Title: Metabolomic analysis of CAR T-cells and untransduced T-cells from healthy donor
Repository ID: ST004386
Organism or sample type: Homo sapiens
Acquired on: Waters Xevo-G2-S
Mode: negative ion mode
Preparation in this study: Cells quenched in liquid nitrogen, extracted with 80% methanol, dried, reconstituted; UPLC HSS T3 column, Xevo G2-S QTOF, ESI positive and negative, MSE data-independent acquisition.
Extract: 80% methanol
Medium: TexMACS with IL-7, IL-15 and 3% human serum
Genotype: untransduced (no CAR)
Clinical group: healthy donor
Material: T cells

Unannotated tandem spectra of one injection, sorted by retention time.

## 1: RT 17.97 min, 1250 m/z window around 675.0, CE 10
[113.0,38]
[169.0,56]
[175.0,32]
[181.0,12]
[183.0,48]
[219.0,19]
[243.0,14]
[249.0,29]
[297.2,23]
[311.2,27]
[317.0,19]
[325.2,31]
[339.2,19]
[351.3,21]
[353.2,14]
[369.0,100]
[413.0,36]
[455.0,14]

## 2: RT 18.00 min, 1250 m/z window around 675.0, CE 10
[113.0,47]
[169.0,57]
[175.0,40]
[181.0,16]
[183.0,59]
[219.0,19]
[243.0,18]
[249.0,38]
[297.2,29]
[311.2,33]
[317.0,24]
[325.2,39]
[339.2,22]
[351.3,17]
[353.2,16]
[369.0,100]
[413.0,35]
[481.0,11]

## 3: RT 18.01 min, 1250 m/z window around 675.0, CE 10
[113.0,48]
[169.0,57]
[175.0,43]
[181.0,17]
[183.0,62]
[219.0,19]
[243.0,19]
[249.0,39]
[297.2,31]
[311.2,33]
[317.0,26]
[325.2,39]
[339.2,24]
[351.3,14]
[353.2,15]
[369.0,100]
[413.0,34]
[481.0,12]

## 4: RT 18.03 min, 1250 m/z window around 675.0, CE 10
[113.0,52]
[169.0,59]
[175.0,46]
[181.0,18]
[183.0,68]
[219.0,19]
[243.0,20]
[249.0,42]
[297.2,37]
[311.2,36]
[317.0,28]
[325.2,42]
[339.2,25]
[351.3,14]
[353.2,16]
[369.0,100]
[409.3,16]
[413.0,35]

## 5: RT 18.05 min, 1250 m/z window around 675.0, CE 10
[113.0,55]
[169.0,59]
[175.0,49]
[181.0,19]
[183.0,72]
[219.0,19]
[243.0,21]
[249.0,44]
[297.2,39]
[311.2,36]
[317.0,28]
[325.2,44]
[339.2,26]
[353.2,16]
[369.0,100]
[409.3,58]
[410.3,19]
[413.0,34]

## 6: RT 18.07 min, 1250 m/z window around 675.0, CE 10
[113.0,37]
[169.0,39]
[175.0,33]
[181.0,13]
[183.0,52]
[219.0,13]
[243.0,15]
[249.0,30]
[297.2,28]
[311.2,26]
[317.0,20]
[325.2,29]
[339.2,18]
[353.2,11]
[369.0,65]
[409.3,100]
[410.3,32]
[413.0,22]

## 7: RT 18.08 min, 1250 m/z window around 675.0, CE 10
[113.0,22]
[169.0,23]
[175.0,21]
[181.0,7]
[183.0,32]
[219.0,8]
[243.0,9]
[249.0,18]
[297.2,18]
[311.2,16]
[317.0,12]
[325.2,18]
[335.2,9]
[339.2,12]
[369.0,38]
[409.3,100]
[410.3,31]
[413.0,12]

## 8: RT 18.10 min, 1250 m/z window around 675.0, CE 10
[113.0,22]
[169.0,22]
[175.0,20]
[181.0,7]
[183.0,31]
[219.0,7]
[243.0,9]
[249.0,18]
[297.2,18]
[311.2,15]
[317.0,12]
[325.2,18]
[335.2,8]
[339.2,10]
[369.0,36]
[409.3,100]
[410.3,30]
[413.0,11]

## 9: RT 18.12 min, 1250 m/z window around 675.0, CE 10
[113.0,28]
[169.0,27]
[175.0,27]
[181.0,10]
[183.0,41]
[219.0,10]
[243.0,12]
[249.0,24]
[297.2,25]
[311.2,20]
[317.0,15]
[325.2,23]
[335.2,8]
[339.2,14]
[369.0,48]
[409.3,100]
[410.3,31]
[413.0,15]

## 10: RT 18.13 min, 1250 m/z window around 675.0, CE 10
[113.0,49]
[169.0,49]
[175.0,45]
[181.0,18]
[183.0,72]
[219.0,17]
[243.0,19]
[249.0,41]
[297.2,44]
[311.2,34]
[317.0,26]
[325.2,39]
[339.2,24]
[353.2,12]
[369.0,79]
[409.3,100]
[410.3,32]
[413.0,26]

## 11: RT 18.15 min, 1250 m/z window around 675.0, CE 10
[113.0,61]
[119.1,16]
[169.0,60]
[175.0,58]
[181.0,22]
[183.0,92]
[219.0,20]
[243.0,25]
[249.0,51]
[297.2,59]
[311.2,44]
[317.0,33]
[325.2,50]
[339.2,29]
[369.0,100]
[409.3,74]
[410.3,25]
[413.0,31]

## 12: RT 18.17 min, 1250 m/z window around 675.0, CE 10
[113.0,61]
[169.0,61]
[175.0,60]
[181.0,22]
[183.0,96]
[219.0,20]
[243.0,26]
[249.0,51]
[297.2,63]
[311.2,44]
[317.0,33]
[325.2,49]
[339.2,29]
[369.0,100]
[384.9,15]
[409.3,56]
[410.3,18]
[413.0,31]
